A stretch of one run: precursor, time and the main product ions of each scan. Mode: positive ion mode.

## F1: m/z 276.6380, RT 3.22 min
235.1101; 4
227.1142; 6
220.0886; 31
205.1001; 4
204.0939; 5
203.0851; 7
202.0775; 4
192.0937; 22
191.0853; 17
191.0281; 4
185.0917; 4
169.1336; 6
167.0818; 5
164.1067; 6
155.0603; 3
139.0866; 5
129.1010; 3
128.0701; 6
120.0798; 5
116.0700; 5
111.0739; 6
110.0704; 100

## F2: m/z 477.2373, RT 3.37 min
378.1268; 7
284.1604; 12
249.0917; 32
240.1248; 7
237.1229; 7
230.1586; 12
229.1546; 100
214.0531; 20
203.1023; 8
197.1299; 8
196.1325; 26
193.1335; 15
187.1076; 9
168.0650; 13
164.1068; 10
157.0970; 19
156.0760; 8
151.0617; 19
150.0551; 15
129.1017; 12
116.0694; 9
110.0703; 21

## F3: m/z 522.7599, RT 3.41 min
522.7646; 100
514.2594; 4
513.7585; 7
472.2395; 8
405.7208; 6
391.7243; 7
356.1875; 8
351.1711; 6
341.2179; 7
333.1493; 8
332.1453; 50
314.1344; 6
242.1499; 11
235.0920; 10
225.1230; 4
215.1383; 5
213.1235; 5
203.1028; 6
185.0921; 11
148.0600; 17
131.1176; 7
129.1017; 6

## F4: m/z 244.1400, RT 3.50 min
227.1370; 16
226.1338; 100
209.1071; 9
199.1225; 8
197.1291; 4
197.1066; 2
194.1174; 3
181.0758; 3
169.0760; 2
159.0919; 2
158.0826; 6
157.0757; 25
155.0603; 15
145.0756; 5
130.0647; 18
129.0655; 3
127.0857; 6
120.0795; 5
119.0669; 4
118.0643; 43
110.0701; 6
103.0534; 2

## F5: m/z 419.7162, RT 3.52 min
417.2599; 7
416.2074; 5
245.0963; 8
229.1546; 14
217.1191; 8
215.1401; 6
213.1242; 8
197.1337; 6
196.1329; 55
195.1494; 18
194.1365; 22
193.1334; 100
164.1066; 19
150.0912; 6
148.0601; 5
146.0265; 14
129.1017; 14
120.0805; 6
116.0699; 5
112.0860; 6
110.0706; 11
102.0543; 6

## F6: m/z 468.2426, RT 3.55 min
419.7199; 28
378.8690; 28
314.1712; 44
311.2236; 18
266.1232; 17
244.1309; 61
243.1343; 63
237.1342; 17
229.1543; 94
229.1007; 100
225.1242; 30
223.1084; 17
217.1185; 37
215.1390; 69
197.1278; 33
193.1345; 23
187.1081; 18
181.0975; 59
132.1014; 16
129.1019; 40
128.0701; 17
110.0705; 33

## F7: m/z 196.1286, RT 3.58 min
178.1226; 12
176.1072; 8
164.1071; 41
154.0858; 38
153.0780; 30
152.0699; 6
150.1277; 13
150.0910; 23
140.0703; 24
136.1112; 8
136.0751; 16
134.0962; 5
133.1004; 5
122.0594; 14
120.0801; 8
111.0428; 10
109.0833; 6
108.0800; 100
107.0844; 9
107.0712; 5
106.0643; 10
105.0689; 12

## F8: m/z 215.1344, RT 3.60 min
213.1585; 64
199.1217; 42
191.0847; 56
188.1185; 47
174.0378; 95
167.1564; 42
167.0593; 48
166.0863; 57
164.1054; 42
146.0715; 65
130.0863; 67
130.0641; 76
120.0797; 55
118.0647; 53
112.0746; 100
108.0793; 44
107.0739; 46
105.0688; 42
105.0431; 40
103.0543; 40
100.0752; 40
99.0905; 46

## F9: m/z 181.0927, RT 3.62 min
175.1228; 5
173.1056; 4
163.1229; 5
161.1071; 13
153.1015; 9
149.1081; 6
147.0910; 5
137.1082; 4
135.0923; 9
134.0961; 5
134.0580; 4
133.0764; 4
126.0740; 6
125.0705; 100
121.0764; 5
120.0791; 7
115.0535; 5
109.0737; 4
108.0786; 5
106.0641; 7
98.0593; 11
97.0754; 5

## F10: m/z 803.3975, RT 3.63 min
603.3116; 5
577.3035; 12
576.8033; 39
576.3021; 65
560.3273; 7
559.3239; 20
531.3270; 4
505.2470; 13
504.2451; 45
501.2205; 4
455.2150; 4
419.7200; 4
407.1914; 7
396.2604; 4
314.1702; 13
299.2072; 8
261.1228; 7
245.1327; 14
244.1293; 100
217.1189; 4
215.1388; 9
183.1503; 3

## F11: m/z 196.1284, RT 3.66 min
189.1385; 6
178.1225; 12
176.1069; 7
164.1071; 33
154.0856; 48
153.0779; 37
152.0703; 6
150.1272; 16
150.0910; 19
140.0702; 30
136.1112; 8
136.0750; 15
134.0961; 6
133.1007; 6
122.0597; 15
120.0801; 9
111.0431; 12
109.0836; 7
108.0799; 100
107.0843; 12
106.0646; 10
105.0692; 12

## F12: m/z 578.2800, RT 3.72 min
576.2987; 30
575.2825; 43
429.2171; 14
428.2141; 64
419.7199; 19
376.1895; 15
363.1779; 29
350.1380; 18
331.1614; 47
314.1712; 100
266.1250; 32
245.1284; 50
235.1188; 24
229.1550; 40
226.1188; 27
217.1197; 86
155.0918; 15
126.0542; 17
120.0799; 47
120.0469; 19
110.0704; 33
101.0698; 18

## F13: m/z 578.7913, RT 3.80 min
578.7972; 45
576.8033; 64
576.2979; 100
575.2826; 82
468.2451; 7
429.2166; 11
428.2139; 44
420.2223; 11
419.7199; 21
363.1778; 15
331.1615; 29
315.1740; 15
314.1713; 84
266.1255; 15
246.1314; 7
245.1283; 38
229.1542; 10
226.1192; 11
218.1353; 7
217.1199; 44
120.0802; 12
110.0704; 10

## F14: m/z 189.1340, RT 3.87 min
176.1068; 15
172.1110; 8
165.1088; 9
164.1070; 100
161.1075; 24
150.0909; 46
148.1114; 8
148.0757; 7
147.0911; 9
144.0800; 6
144.0441; 18
136.1113; 20
134.0956; 11
132.0799; 6
122.0591; 9
120.0803; 28
118.0648; 7
116.0486; 11
108.0797; 10
106.0641; 8
105.0687; 7
103.0527; 6

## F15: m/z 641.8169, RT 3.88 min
641.8223; 96
523.7541; 23
522.2815; 11
521.7794; 25
521.2775; 39
485.2420; 15
472.2935; 12
471.2928; 46
428.2119; 10
397.1662; 11
380.1736; 19
327.1660; 25
315.1743; 16
314.1710; 100
269.1076; 19
245.1155; 12
244.1296; 52
230.1131; 15
229.1193; 15
217.1189; 66
212.1021; 17
201.1239; 12

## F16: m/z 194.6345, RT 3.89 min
193.1334; 53
192.1253; 3
176.1073; 15
165.1102; 12
164.1070; 100
163.0861; 3
158.0842; 4
157.0755; 5
152.1065; 4
151.0943; 4
150.0907; 37
148.1115; 5
148.0754; 3
142.1114; 3
136.1117; 7
136.0755; 3
134.0958; 3
122.0592; 3
120.0804; 3
110.0587; 3
108.0797; 3
105.0687; 3

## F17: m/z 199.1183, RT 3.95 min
184.0992; 5
183.0915; 4
171.0912; 11
159.1030; 5
159.0866; 11
158.0837; 89
157.0760; 100
145.0767; 6
144.0817; 3
138.1279; 5
136.1107; 3
131.0687; 3
130.0649; 18
122.0959; 4
120.0799; 3
119.0673; 4
118.0643; 43
117.0568; 15
108.0799; 7
106.0645; 4
104.0494; 9
103.0532; 40

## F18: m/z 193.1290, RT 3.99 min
176.1071; 16
165.1097; 12
164.1070; 100
163.0860; 3
151.0933; 4
150.0908; 43
148.1118; 8
148.0752; 6
136.1115; 17
136.0748; 6
134.0962; 6
133.0865; 4
132.0810; 4
122.0955; 4
122.0595; 8
120.0800; 9
118.0636; 4
117.0562; 4
110.0593; 5
108.0800; 11
106.0644; 6
105.0689; 6

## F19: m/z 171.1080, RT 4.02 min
154.1232; 8
146.0603; 25
144.0413; 8
133.0483; 12
132.0437; 66
131.0599; 8
130.0657; 14
129.0460; 17
128.0484; 100
120.0781; 8
118.0648; 47
118.0477; 7
117.0577; 32
115.0518; 10
114.0536; 9
106.0638; 9
105.0689; 8
105.0501; 12
104.0489; 40
101.0381; 10
100.0638; 8
95.0493; 8

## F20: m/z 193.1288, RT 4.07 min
176.1069; 13
165.1096; 11
164.1070; 100
163.0869; 4
151.1220; 3
151.0944; 4
150.0909; 39
148.1111; 8
148.0757; 4
136.1115; 16
136.0750; 6
134.0956; 6
132.0804; 3
122.0960; 3
122.0596; 6
120.0800; 8
118.0639; 4
110.0593; 4
109.0868; 3
108.0798; 10
106.0645; 4
105.0688; 6

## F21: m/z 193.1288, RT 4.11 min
176.1071; 14
165.1094; 11
164.1071; 100
151.1225; 3
151.0943; 3
150.0910; 38
148.1117; 8
148.0750; 4
136.1117; 14
136.0751; 5
134.0955; 6
132.0803; 3
122.0956; 3
122.0595; 7
121.0862; 2
120.0800; 10
118.0640; 3
110.0590; 4
108.0797; 10
106.0644; 5
105.0687; 6
103.0530; 2

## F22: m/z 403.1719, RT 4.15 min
343.1672; 3
275.1385; 3
244.1650; 3
244.1296; 3
215.1163; 3
211.1438; 4
201.1242; 7
194.1368; 11
193.1337; 100
176.1078; 3
175.1183; 4
164.1068; 27
150.0910; 10
147.0763; 2
143.1176; 3
136.0753; 3
129.1015; 11
128.0719; 4
120.0795; 5
116.0698; 3
112.0861; 3
110.0706; 9

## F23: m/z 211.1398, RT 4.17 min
193.1333; 29
183.1494; 33
170.0966; 10
164.1068; 10
155.1538; 21
155.0775; 10
154.0732; 100
153.0663; 21
143.0851; 16
142.0651; 8
138.1273; 56
129.0699; 6
128.0613; 20
127.0855; 9
125.0702; 6
115.0539; 17
114.0906; 34
113.0703; 6
112.0257; 6
110.0594; 13
99.0627; 7
98.0590; 82

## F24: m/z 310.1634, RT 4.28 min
310.1677; 2
300.1718; 3
286.1659; 5
251.1221; 2
245.1679; 11
245.1490; 10
245.1290; 10
244.1657; 100
226.1553; 11
218.1375; 4
217.1337; 20
155.0816; 3
147.1125; 25
130.0858; 10
130.0494; 2
129.1017; 17
128.0701; 8
120.0800; 14
106.0481; 4
105.0546; 4
104.0518; 93
101.1061; 4

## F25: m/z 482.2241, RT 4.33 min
482.2286; 100
353.1869; 10
308.1841; 18
307.1807; 92
252.1537; 3
251.1502; 18
244.1294; 2
229.1545; 9
224.1590; 3
223.1554; 22
211.1440; 3
209.1211; 3
197.1283; 3
193.1340; 2
183.1492; 2
178.1341; 7
169.1331; 3
138.0657; 4
129.1016; 6
120.0804; 3
116.0698; 5
110.0704; 24

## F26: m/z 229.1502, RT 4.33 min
212.1075; 23
209.1287; 31
200.1078; 18
186.0919; 34
184.1107; 31
182.1548; 25
168.1380; 32
156.0806; 26
150.1271; 28
143.0733; 15
141.0697; 66
140.0703; 60
129.0685; 20
128.0610; 22
126.0908; 16
122.0958; 15
115.0536; 20
113.0822; 44
112.0750; 100
105.0690; 18
98.0593; 32
96.0796; 16

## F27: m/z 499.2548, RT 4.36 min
499.2606; 8
490.2529; 14
474.2093; 34
391.7044; 8
391.2022; 13
390.7534; 14
342.6770; 10
328.6797; 22
315.1750; 18
314.1711; 100
296.1604; 9
244.1292; 32
229.1552; 11
218.1218; 8
217.1181; 60
215.1387; 8
213.1240; 8
211.1442; 22
187.1078; 15
129.1018; 11
116.0699; 10
110.0703; 9

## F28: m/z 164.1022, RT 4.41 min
146.0940; 12
137.1132; 10
137.0801; 7
136.1115; 100
136.0749; 27
135.0981; 9
134.0957; 77
134.0592; 7
130.0630; 9
122.0599; 9
121.0878; 22
120.0800; 51
118.0638; 12
109.0828; 10
108.0796; 100
107.0710; 18
106.0647; 34
105.0439; 9
104.0473; 7
103.0534; 12
96.0809; 9
95.0704; 9

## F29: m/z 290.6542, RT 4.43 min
289.1540; 11
288.1703; 8
287.1405; 8
277.0989; 16
270.1304; 7
269.1291; 15
245.0951; 16
244.1810; 21
243.1487; 10
227.1159; 10
212.1474; 10
211.1439; 95
193.1341; 7
158.0590; 8
156.1016; 7
143.0888; 8
142.0857; 100
138.0909; 11
129.1011; 13
120.0802; 9
116.0700; 10
110.0703; 57

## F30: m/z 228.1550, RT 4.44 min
209.1285; 100
186.0928; 28
184.1095; 21
183.1099; 30
181.1328; 16
172.0763; 15
156.0801; 24
143.0691; 20
141.0698; 32
140.0696; 24
134.0972; 16
130.0651; 25
129.0667; 28
124.0755; 17
120.0790; 39
115.0527; 19
112.0740; 29
111.0908; 24
107.0708; 15
103.0524; 19
98.0229; 21
96.0809; 17

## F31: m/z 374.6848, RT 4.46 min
340.1324; 3
261.0903; 4
245.1681; 11
245.1485; 12
245.1291; 9
244.1653; 100
243.0797; 4
234.0982; 3
233.0954; 33
226.1548; 9
217.1334; 22
215.0850; 10
185.0919; 35
168.0848; 6
167.0814; 73
147.1122; 20
130.0856; 7
129.1014; 12
122.0591; 3
120.0799; 5
104.0518; 12
102.0539; 10

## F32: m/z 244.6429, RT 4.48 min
229.1334; 19
219.1232; 15
216.1270; 16
201.1370; 21
200.1073; 19
198.0907; 15
195.1304; 26
188.0700; 16
185.0962; 18
184.1112; 21
172.1120; 32
156.0793; 17
144.0810; 28
140.1066; 100
129.1030; 18
129.0700; 24
128.0691; 52
120.0794; 27
117.0540; 22
110.0699; 31
105.0326; 96
98.0580; 18

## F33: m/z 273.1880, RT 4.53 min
273.1916; 11
215.1471; 11
214.1437; 100
194.1362; 5
193.1338; 21
172.1127; 7
164.1069; 19
155.1253; 11
154.1219; 93
150.0904; 10
144.0441; 5
130.0639; 12
129.0850; 5
128.0812; 75
125.0954; 26
120.0798; 15
112.0747; 11
111.0538; 6
110.0703; 11
103.0524; 5
98.0590; 78
97.0643; 8

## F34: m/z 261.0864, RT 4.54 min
233.1286; 12
230.1179; 55
213.1380; 21
202.0853; 16
191.1169; 14
190.1089; 15
184.1118; 59
177.1018; 15
162.1144; 11
156.0801; 100
144.0806; 12
141.0701; 13
135.0916; 28
134.0829; 12
129.0696; 32
120.0798; 22
117.0682; 15
113.0820; 25
112.0746; 36
107.0479; 21
98.0592; 18
96.0787; 12

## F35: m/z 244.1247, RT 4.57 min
189.1028; 34
180.0799; 26
175.1235; 53
172.1102; 42
172.0763; 27
162.1139; 36
155.0827; 33
154.0713; 72
147.0759; 54
144.0798; 48
130.0495; 55
129.0679; 35
128.0666; 32
122.0707; 30
120.0793; 100
118.0644; 33
115.0534; 45
110.0706; 39
107.0482; 38
105.0319; 66
103.0535; 78
98.0592; 29

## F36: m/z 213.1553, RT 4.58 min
211.1442; 22
199.1245; 16
193.1335; 27
187.1227; 33
185.1102; 21
184.1122; 57
184.0753; 46
170.0955; 31
168.0800; 16
159.0912; 18
156.0802; 81
155.0602; 20
144.0784; 15
143.0719; 21
141.0696; 53
134.0946; 20
129.0694; 100
128.0614; 53
120.0810; 20
115.0535; 35
106.0638; 22
99.0905; 16

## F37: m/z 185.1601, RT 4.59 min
183.0929; 18
180.0805; 17
178.0773; 14
175.1229; 13
163.1216; 16
161.1087; 38
159.0944; 20
146.0971; 14
145.0763; 13
144.0799; 13
144.0432; 13
135.0917; 31
134.0860; 13
132.0817; 16
130.0659; 17
120.0792; 21
118.0638; 26
117.0558; 100
115.0531; 23
106.0638; 24
100.0723; 18
96.0764; 13

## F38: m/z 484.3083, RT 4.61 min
376.1871; 26
374.2076; 33
337.1549; 11
279.1342; 44
272.1606; 23
261.1235; 60
245.1282; 20
244.1290; 17
233.1284; 80
229.1549; 9
215.1395; 27
211.1440; 100
183.1491; 71
155.0805; 19
136.0752; 95
129.1014; 10
127.0860; 12
126.0544; 13
120.0803; 11
116.0698; 52
110.0704; 7
98.0592; 10

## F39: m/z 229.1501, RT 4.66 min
227.1542; 100
225.1587; 14
199.1232; 16
186.1160; 19
186.0907; 19
185.1081; 18
172.1119; 27
168.0803; 11
156.0805; 14
155.0591; 18
146.0958; 61
144.0807; 26
142.0783; 13
134.0952; 13
133.0870; 15
132.0797; 11
131.0723; 15
130.0654; 17
129.0694; 72
128.0617; 46
120.0796; 33
115.0532; 26

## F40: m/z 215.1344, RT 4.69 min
213.1369; 11
212.1082; 11
184.1117; 26
184.0771; 21
168.0809; 15
156.0813; 27
154.0655; 8
144.0423; 8
142.0654; 8
141.0694; 19
130.0651; 26
129.0694; 30
128.0620; 17
121.0758; 8
120.0792; 12
118.0387; 12
115.0536; 19
108.0787; 8
108.0548; 100
107.0476; 9
99.0902; 12
98.0583; 8

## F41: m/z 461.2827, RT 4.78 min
459.2597; 13
361.1945; 22
360.1920; 92
264.1422; 19
263.1390; 100
251.1499; 34
244.1294; 13
229.1546; 15
223.1554; 43
198.1310; 9
197.1283; 58
195.1131; 7
183.1488; 9
178.1341; 13
170.1366; 7
169.1335; 59
147.0764; 7
138.0656; 7
129.1017; 6
126.0544; 18
110.0703; 73
98.0591; 24

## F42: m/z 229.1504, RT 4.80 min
227.1523; 57
213.0876; 45
212.1073; 64
199.1228; 61
186.0927; 46
184.1113; 100
167.0828; 52
156.0791; 57
144.0546; 46
142.0768; 53
141.0699; 93
140.0692; 48
138.0931; 46
137.0683; 79
129.0699; 87
128.0618; 49
120.0804; 68
117.0698; 50
115.0529; 45
110.0697; 60
108.0806; 46
105.0691; 49

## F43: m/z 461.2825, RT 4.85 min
459.2610; 10
361.1951; 23
360.1921; 98
264.1421; 16
263.1392; 100
251.1506; 8
230.1580; 5
229.1548; 39
223.1551; 6
205.0994; 5
198.1314; 8
197.1285; 60
195.1131; 7
170.1373; 7
169.1336; 58
157.0967; 9
141.1383; 5
129.1015; 4
126.0542; 18
120.0803; 5
110.0704; 15
98.0589; 19

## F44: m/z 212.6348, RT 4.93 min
203.1528; 13
195.1015; 94
194.1173; 56
189.1390; 34
184.0759; 13
183.1490; 20
170.0967; 18
168.1379; 16
161.1075; 17
156.0807; 15
153.0546; 24
149.0961; 14
139.1128; 13
138.1084; 84
125.0590; 44
124.0927; 63
121.1003; 80
105.0690; 14
100.0746; 60
99.0904; 100
98.0589; 14
97.0641; 15

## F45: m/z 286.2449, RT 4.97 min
284.1757; 14
284.1404; 5
267.1325; 22
266.1293; 90
224.0784; 26
223.1558; 6
223.0741; 100
222.0666; 6
215.1183; 5
178.1344; 9
170.0603; 6
168.0682; 6
158.0601; 8
156.0437; 4
155.0596; 5
144.0444; 5
132.0807; 5
131.0683; 7
130.0646; 89
116.0699; 15
110.0702; 48
95.0595; 5

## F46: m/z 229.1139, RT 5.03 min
227.1545; 97
186.0918; 23
184.1127; 27
172.1121; 58
156.0804; 40
155.0608; 27
149.1060; 35
142.0757; 20
141.0718; 23
138.0538; 36
134.0975; 27
132.0792; 20
130.0650; 27
129.0694; 100
128.0616; 63
125.0714; 22
120.0816; 31
115.0536; 27
110.0598; 20
108.0790; 24
104.0490; 29
103.0536; 31

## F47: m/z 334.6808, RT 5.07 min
326.1702; 5
309.1448; 8
235.1190; 7
230.1586; 5
229.1546; 52
229.1164; 5
213.1055; 5
212.1031; 58
202.1266; 10
201.1232; 100
195.0775; 11
184.1075; 15
183.1497; 8
167.0818; 17
156.1015; 14
141.1022; 8
132.1009; 5
125.0703; 7
120.0802; 5
116.0698; 17
114.0905; 6
110.0702; 6

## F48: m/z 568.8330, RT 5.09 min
568.8376; 11
468.2455; 5
339.2026; 3
329.1823; 3
231.1169; 10
230.1136; 100
228.1705; 2
226.1187; 4
213.0872; 5
133.0604; 3
129.1017; 4

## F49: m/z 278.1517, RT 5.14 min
264.1013; 11
252.1027; 10
237.1396; 11
236.1258; 13
235.1226; 73
233.2023; 15
228.1341; 9
221.1152; 10
221.0923; 12
220.1122; 100
220.0888; 85
218.0961; 52
205.0954; 9
203.0856; 15
200.1401; 15
192.0934; 25
191.0872; 9
146.0837; 9
121.0100; 9
120.0799; 22
118.0649; 15
103.0528; 20

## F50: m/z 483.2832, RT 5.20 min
483.2864; 4
474.7824; 4
474.2823; 8
424.7474; 3
418.2413; 3
417.7396; 6
409.2425; 3
391.2339; 2
376.2216; 3
367.2159; 3
316.6925; 2
316.1866; 7
308.1968; 5
230.1126; 2
229.1547; 2
216.1420; 11
215.1389; 100
211.1438; 12
183.1487; 10
169.1330; 2
116.0698; 2

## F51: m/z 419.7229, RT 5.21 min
399.2022; 12
366.2218; 6
365.2186; 24
338.2256; 6
337.2237; 26
284.1257; 5
252.1330; 10
245.1290; 12
231.1171; 11
230.1135; 100
229.1537; 7
217.1343; 27
213.0876; 15
183.1489; 16
155.0813; 18
133.0611; 5
129.1012; 7
128.0700; 8
120.0803; 7
116.0697; 19
112.0866; 7
110.0700; 8

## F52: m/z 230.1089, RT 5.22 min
228.1555; 27
228.1129; 20
227.1540; 100
214.1085; 19
196.1232; 18
187.0888; 21
181.0977; 18
172.1123; 25
155.0598; 24
149.1076; 17
145.1001; 17
141.0656; 18
134.0939; 26
131.0697; 19
130.0649; 17
129.0680; 21
128.0630; 54
125.0693; 18
115.0538; 61
114.0536; 19
105.0325; 28
103.0533; 29

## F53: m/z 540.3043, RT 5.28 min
540.3101; 3
537.3042; 5
427.2467; 3
426.7455; 7
418.2413; 5
417.7400; 12
409.2442; 4
325.1874; 3
316.1871; 10
308.1968; 7
244.1291; 4
229.1373; 3
228.1344; 25
216.1423; 11
215.1390; 100
201.1421; 5
200.1395; 57
183.1127; 5
155.1179; 4
141.1019; 3

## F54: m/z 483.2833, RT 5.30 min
483.2863; 4
474.7828; 4
474.2820; 8
424.7488; 2
421.2814; 3
418.2406; 3
417.7406; 6
415.7419; 2
409.2438; 2
391.2355; 2
376.2218; 3
367.2156; 3
316.6929; 2
316.1867; 7
308.1974; 5
230.1132; 3
229.1549; 5
216.1421; 12
215.1389; 100
211.1445; 12
183.1491; 10
116.0691; 3

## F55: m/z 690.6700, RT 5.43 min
690.6758; 100
688.3723; 28
687.3733; 72
686.3672; 50
485.2377; 21
474.2765; 19
473.2754; 79
440.2494; 21
429.2156; 29
428.2138; 99
360.1924; 74
344.1803; 17
341.1820; 29
331.1617; 32
326.2070; 21
323.1723; 24
245.1284; 26
244.1296; 31
230.1138; 24
229.1545; 80
215.1395; 30
120.0800; 20

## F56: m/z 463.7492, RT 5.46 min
455.2657; 6
441.2498; 6
342.1820; 6
341.6989; 4
294.1821; 3
246.1171; 10
245.1134; 100
244.1658; 16
230.1131; 5
227.1024; 6
217.1333; 8
209.0916; 3
197.1284; 11
175.0588; 6
174.0552; 65
169.1341; 8
148.0604; 4
146.0598; 8
126.0538; 3
120.0803; 4
116.0698; 5
101.0698; 7

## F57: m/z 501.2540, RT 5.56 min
501.2591; 2
365.2188; 6
337.2238; 7
330.1628; 2
261.1243; 3
231.1160; 11
230.1135; 100
229.1552; 3
229.0976; 9
217.1330; 2
213.0873; 11
198.1489; 3
184.0764; 3
183.1493; 3
155.0808; 3
136.0756; 3
133.0602; 4
120.0803; 4
116.0702; 6

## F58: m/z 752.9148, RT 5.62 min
690.4355; 4
689.4333; 9
655.3655; 4
654.3634; 22
653.3601; 63
638.3495; 13
636.3434; 5
635.3500; 13
545.2915; 5
540.2762; 6
454.2492; 5
453.2453; 22
425.2505; 6
344.1817; 6
340.1612; 16
326.2074; 5
316.1865; 12
230.1141; 5
229.1546; 8
226.1183; 11
216.1420; 11
215.1389; 100

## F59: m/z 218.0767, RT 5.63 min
191.0528; 4
190.0856; 2
190.0498; 35
163.0583; 9
162.0550; 100
147.0440; 3
136.0472; 2
135.0436; 19
108.0511; 2
107.0483; 26

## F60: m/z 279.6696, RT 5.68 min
266.1513; 8
261.1960; 8
259.1803; 8
254.1530; 10
253.1703; 14
240.1387; 16
235.1109; 10
234.2048; 9
233.2007; 36
221.0919; 21
220.0882; 100
206.1387; 7
205.1338; 52
205.1012; 15
204.1254; 12
204.0956; 6
203.0851; 13
196.1335; 8
192.1263; 24
192.0936; 36
188.1452; 7
176.1299; 15

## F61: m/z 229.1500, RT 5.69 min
212.1057; 32
188.1297; 40
187.1229; 31
186.1178; 25
185.0953; 26
184.1123; 48
174.1254; 20
172.1135; 21
167.0865; 49
159.0909; 21
156.0804; 100
156.0451; 65
142.0763; 26
141.0688; 56
131.0847; 24
130.0736; 24
129.0692; 86
128.0603; 20
118.0663; 22
117.0564; 36
116.0608; 28
115.0532; 53

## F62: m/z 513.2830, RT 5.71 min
486.2712; 3
472.2917; 5
456.2679; 3
455.2651; 10
427.2703; 3
414.7206; 7
414.2194; 16
405.7079; 2
358.2126; 2
342.1810; 8
318.1817; 2
292.1660; 4
246.1167; 10
245.1134; 100
227.1027; 4
217.1339; 3
199.1441; 17
172.1522; 3
171.1492; 27
148.0598; 2
120.0799; 4
101.0699; 4

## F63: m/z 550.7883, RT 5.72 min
550.7930; 2
420.2292; 3
419.7265; 5
399.2028; 2
366.2218; 2
365.2185; 13
360.1916; 3
338.2267; 2
337.2234; 11
326.2073; 2
263.1392; 9
252.1344; 3
245.1286; 5
235.1442; 11
231.1167; 9
230.1135; 100
217.1337; 5
213.0870; 5
183.1492; 4
155.0813; 3
136.0752; 8
133.0604; 3

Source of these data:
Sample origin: Photorhabdus or Xenorhabdus
Mass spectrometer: impact
Preparation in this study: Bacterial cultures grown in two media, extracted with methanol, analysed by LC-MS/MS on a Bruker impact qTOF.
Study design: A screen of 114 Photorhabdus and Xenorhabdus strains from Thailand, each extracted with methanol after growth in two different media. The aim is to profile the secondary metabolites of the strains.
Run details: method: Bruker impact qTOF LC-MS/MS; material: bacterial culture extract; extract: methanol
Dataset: PhotoXeno Thai screen
Keywords: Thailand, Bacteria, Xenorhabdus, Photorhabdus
